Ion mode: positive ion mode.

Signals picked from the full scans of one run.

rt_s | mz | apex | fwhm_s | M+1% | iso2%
1038 | 694.701 | 2.3e1 | 5 | - | -
1038 | 661.637 | 2.3e1 | 7 | - | -
1039 | 540.542 | 4.3e1 | 8 | - | -
1039 | 385.291 | 3.4e1 | 4 | - | -
1039 | 553.546 | 2.8e1 | 6 | - | -
1039 | 102.093 | 2.2e1 | 4 | - | -
1039 | 602.562 | 4.9e1 | 10 | - | -
1039 | 357.265 | 4.2e1 | 4 | - | -
1039 | 619.596 | 3.5e1 | 3 | - | -
1039 | 419.313 | 3.1e1 | 4 | - | -
1039 | 626.535 | 2.3e1 | 3 | - | -
1039 | 693.666 | 1.7e1 | 6 | - | -
1039 | 158.963 | 1.7e1 | 9 | - | -
1040 | 1347.858 | 4.1e1 | 5 | - | -
1040 | 496.474 | 3.7e1 | 4 | - | -
1040 | 609.603 | 3.2e1 | 5 | - | -
1040 | 775.566 | 2.7e1 | 3 | - | -
1040 | 526.422 | 2.4e1 | 6 | - | -
1040 | 1349.872 | 2.0e1 | 4 | - | -
1040 | 1357.960 | 1.7e1 | 3 | - | -
1040 | 508.479 | 3.4e1 | 8 | - | -
1040 | 577.547 | 3.3e1 | 3 | - | -
1040 | 571.460 | 2.8e1 | 4 | - | -
1040 | 626.638 | 2.0e1 | 4 | - | -
1040 | 136.022 | 1.5e1 | 9 | - | -
1040 | 542.434 | 1.4e1 | 4 | - | -
1041 | 670.618 | 3.2e1 | 4 | - | -
1041 | 758.726 | 1.4e1 | 4 | - | -
1041 | 737.525 | 4.5e1 | 3 | - | -
1041 | 628.565 | 3.6e1 | 4 | - | -
1041 | 549.508 | 2.9e1 | 3 | - | -
1041 | 643.600 | 2.1e1 | 4 | - | -
1041 | 661.506 | 2.0e1 | 3 | - | -
1041 | 521.473 | 1.9e1 | 3 | - | -
1041 | 516.431 | 1.6e1 | 7 | - | -
1042 | 413.265 | 3.7e1 | 7 | - | -
1042 | 597.609 | 2.9e1 | 4 | - | -
1042 | 419.307 | 2.1e1 | 6 | - | -
1042 | 304.975 | 1.9e1 | 7 | - | -
1042 | 623.631 | 4.2e1 | 7 | - | -
1042 | 686.641 | 4.1e1 | 7 | - | -
1042 | 593.571 | 4.0e1 | 6 | - | -
1042 | 537.518 | 2.9e1 | 6 | - | -
1043 | 600.530 | 4.6e1 | 8 | - | -
1043 | 605.560 | 3.9e1 | 5 | - | -
1043 | 512.511 | 2.9e1 | 12 | - | -
1043 | 217.108 | 2.6e1 | 3 | - | -
1043 | 492.437 | 1.4e1 | 6 | - | -
1043 | 442.297 | 9.1e0 | 4 | - | -
1043 | 357.258 | 4.6e1 | 5 | - | -
1043 | 619.581 | 3.7e1 | 2 | - | -
1043 | 273.166 | 2.5e1 | 7 | - | -
1043 | 523.487 | 2.5e1 | 4 | - | -
1043 | 497.466 | 2.1e1 | 3 | - | -
1043 | 459.333 | 1.9e1 | 8 | - | -
1043 | 584.484 | 1.8e1 | 5 | - | -
1043 | 609.493 | 1.5e1 | 5 | - | -
1044 | 664.653 | 4.7e1 | 5 | - | -
1044 | 339.341 | 2.8e1 | 6 | - | -
1044 | 571.478 | 2.5e1 | 6 | - | -
1044 | 737.539 | 2.4e1 | 5 | - | -
1044 | 528.419 | 2.3e1 | 6 | - | -
1044 | 494.451 | 2.2e1 | 7 | - | -
1044 | 493.460 | 1.2e1 | 6 | - | -
1044 | 591.561 | 4.5e1 | 4 | - | -
1044 | 385.297 | 3.6e1 | 6 | - | -
1044 | 643.579 | 2.7e1 | 5 | - | -
1044 | 708.724 | 2.2e1 | 4 | - | -
1044 | 703.686 | 2.0e1 | 6 | - | -
1045 | 679.684 | 2.9e1 | 3 | - | -
1045 | 555.552 | 2.8e1 | 6 | - | -
1045 | 546.488 | 2.8e1 | 5 | - | -
1045 | 573.510 | 2.6e1 | 3 | - | -
1045 | 677.666 | 2.4e1 | 4 | - | -
1045 | 102.094 | 2.2e1 | 4 | - | -
1045 | 504.435 | 1.2e1 | 5 | - | -
1045 | 522.493 | 4.3e1 | 12 | - | -
1045 | 603.552 | 3.9e1 | 9 | - | -
1045 | 510.490 | 3.8e1 | 11 | - | -
1045 | 628.580 | 3.2e1 | 4 | - | -
1045 | 589.546 | 3.2e1 | 4 | - | -
1045 | 704.701 | 2.8e1 | 3 | - | -
1045 | 718.703 | 2.8e1 | 5 | - | -
1045 | 525.499 | 2.4e1 | 4 | - | -
1045 | 504.445 | 1.9e1 | 4 | - | -
1045 | 730.706 | 1.7e1 | 4 | - | -
1045 | 124.087 | 1.4e1 | 5 | - | -
1046 | 565.539 | 5.1e1 | 7 | - | -
1046 | 674.641 | 4.7e1 | 12 | - | -
1046 | 561.504 | 4.4e1 | 2 | - | -
1046 | 609.610 | 4.0e1 | 6 | - | -
1046 | 534.496 | 3.9e1 | 13 | - | -
1046 | 445.322 | 2.8e1 | 5 | - | -
1046 | 531.427 | 2.5e1 | 5 | - | -
1046 | 129.987 | 2.4e1 | 8 | - | -
1046 | 734.736 | 1.6e1 | 3 | - | -
1046 | 733.724 | 1.5e1 | 5 | - | -
1046 | 533.367 | 1.4e1 | 5 | - | -
1047 | 688.664 | 4.5e1 | 8 | 49 | -
1047 | 535.484 | 2.4e1 | 5 | - | -
1047 | 226.956 | 2.1e1 | 7 | - | -
1047 | 407.330 | 1.1e1 | 2 | - | -
1047 | 765.527 | 4.2e1 | 6 | - | -
1047 | 703.536 | 3.3e1 | 5 | - | -
1047 | 371.279 | 2.3e1 | 6 | - | -
1047 | 626.519 | 2.2e1 | 4 | - | -
1047 | 327.248 | 1.8e1 | 6 | - | -
1047 | 495.450 | 1.7e1 | 4 | - | -
1048 | 591.546 | 4.2e1 | 9 | - | -
1048 | 313.236 | 3.6e1 | 3 | - | -
1048 | 673.640 | 3.5e1 | 8 | - | -
1048 | 443.339 | 3.2e1 | 5 | - | -
1048 | 494.465 | 2.5e1 | 3 | - | -
1048 | 514.529 | 1.5e1 | 5 | - | -
1048 | 621.602 | 4.1e1 | 9 | - | -
1048 | 553.551 | 3.2e1 | 5 | - | -
1048 | 645.608 | 2.7e1 | 7 | - | -
1048 | 508.473 | 2.6e1 | 4 | - | -
1048 | 640.668 | 2.2e1 | 6 | - | -
1048 | 358.263 | 1.1e1 | 4 | - | -
1049 | 588.545 | 4.4e1 | 7 | - | -
1049 | 524.508 | 4.1e1 | 11 | - | -
1049 | 567.561 | 3.6e1 | 6 | - | -
1049 | 684.191 | 3.2e1 | 7 | - | -
1049 | 795.522 | 2.3e1 | 6 | - | -
1049 | 484.381 | 2.0e1 | 7 | - | -
1049 | 548.508 | 4.6e1 | 15 | - | -
1049 | 536.516 | 4.0e1 | 5 | - | -
1049 | 560.519 | 3.7e1 | 6 | - | -
1049 | 626.647 | 2.7e1 | 4 | - | -
1049 | 541.545 | 2.3e1 | 4 | - | -
1049 | 728.700 | 1.6e1 | 4 | - | -
1050 | 806.567 | 4.7e1 | 4 | - | -
1050 | 686.449 | 4.4e1 | 6 | - | -
1050 | 865.505 | 4.1e1 | 3 | - | -
1050 | 733.578 | 2.2e1 | 6 | - | -
1050 | 366.321 | 2.1e1 | 7 | - | -
1050 | 401.288 | 4.5e1 | 21 | - | -
1050 | 678.671 | 4.4e1 | 6 | - | -
1050 | 732.436 | 3.3e1 | 3 | - | -
1050 | 821.565 | 3.1e1 | 3 | - | -
1050 | 496.483 | 2.6e1 | 4 | - | -
1050 | 558.495 | 2.5e1 | 4 | - | -
1050 | 612.527 | 2.5e1 | 5 | - | -
1050 | 557.472 | 2.0e1 | 4 | - | -
1050 | 862.596 | 1.8e1 | 3 | - | -
1050 | 687.428 | 1.2e1 | 6 | - | -
1051 | 661.660 | 2.2e1 | 4 | - | -
1051 | 815.482 | 1.8e1 | 3 | - | -
1051 | 503.408 | 1.3e1 | 4 | - | -
1051 | 486.499 | 1.1e1 | 5 | - | -
1051 | 570.562 | 4.4e1 | 3 | - | -
1051 | 619.592 | 3.7e1 | 13 | - | -
1051 | 709.501 | 3.6e1 | 10 | - | -
1051 | 698.207 | 3.2e1 | 3 | - | -
1051 | 665.651 | 3.0e1 | 8 | - | -
1051 | 699.215 | 2.9e1 | 3 | - | -
1051 | 555.577 | 2.3e1 | 5 | - | -
1051 | 623.498 | 1.4e1 | 5 | - | -
1052 | 528.536 | 2.2e1 | 4 | - | -
1052 | 489.334 | 2.1e1 | 4 | - | -
1052 | 652.656 | 4.8e1 | 9 | - | -
1052 | 644.606 | 4.5e1 | 5 | - | -
1052 | 522.496 | 3.3e1 | 3 | - | -
1052 | 445.314 | 3.1e1 | 4 | - | -
1052 | 570.460 | 3.0e1 | 5 | - | -
1052 | 535.499 | 2.9e1 | 3 | - | -
1052 | 716.706 | 2.6e1 | 3 | - | -
1052 | 693.672 | 2.6e1 | 4 | - | -
1052 | 532.473 | 2.5e1 | 6 | - | -
1052 | 577.401 | 1.8e1 | 3 | - | -
1052 | 366.308 | 1.5e1 | 3 | - | -
1053 | 663.462 | 4.7e1 | 8 | - | -
1053 | 357.260 | 4.6e1 | 12 | - | -
1053 | 680.692 | 4.3e1 | 4 | - | -
1053 | 627.558 | 2.6e1 | 7 | - | -
1053 | 494.470 | 1.6e1 | 5 | - | -
1053 | 574.522 | 4.9e1 | 7 | - | -
1053 | 637.633 | 4.3e1 | 5 | - | -
1053 | 533.476 | 2.5e1 | 4 | - | -
1053 | 124.086 | 1.8e1 | 6 | - | -
1054 | 538.528 | 5.0e1 | 7 | - | -
1054 | 661.464 | 4.9e1 | 4 | - | -
1054 | 688.659 | 4.5e1 | 3 | - | -
1054 | 537.513 | 4.1e1 | 6 | - | -
1054 | 623.625 | 3.0e1 | 4 | - | -
1054 | 585.493 | 2.8e1 | 8 | - | -
1054 | 112.087 | 2.8e1 | 10 | - | -
1054 | 588.536 | 4.9e1 | 10 | - | -
1054 | 581.572 | 4.1e1 | 7 | - | -
1054 | 691.513 | 3.8e1 | 4 | - | -
1054 | 551.526 | 3.6e1 | 9 | - | -
1054 | 217.104 | 3.4e1 | 11 | - | -
1054 | 526.536 | 3.1e1 | 4 | - | -
1054 | 102.126 | 3.1e1 | 8 | - | -
1054 | 751.532 | 3.0e1 | 7 | - | -
1054 | 702.684 | 2.6e1 | 3 | - | -
1054 | 571.467 | 2.3e1 | 5 | - | -
1054 | 424.365 | 2.0e1 | 7 | - | -
1054 | 734.707 | 2.0e1 | 6 | - | -
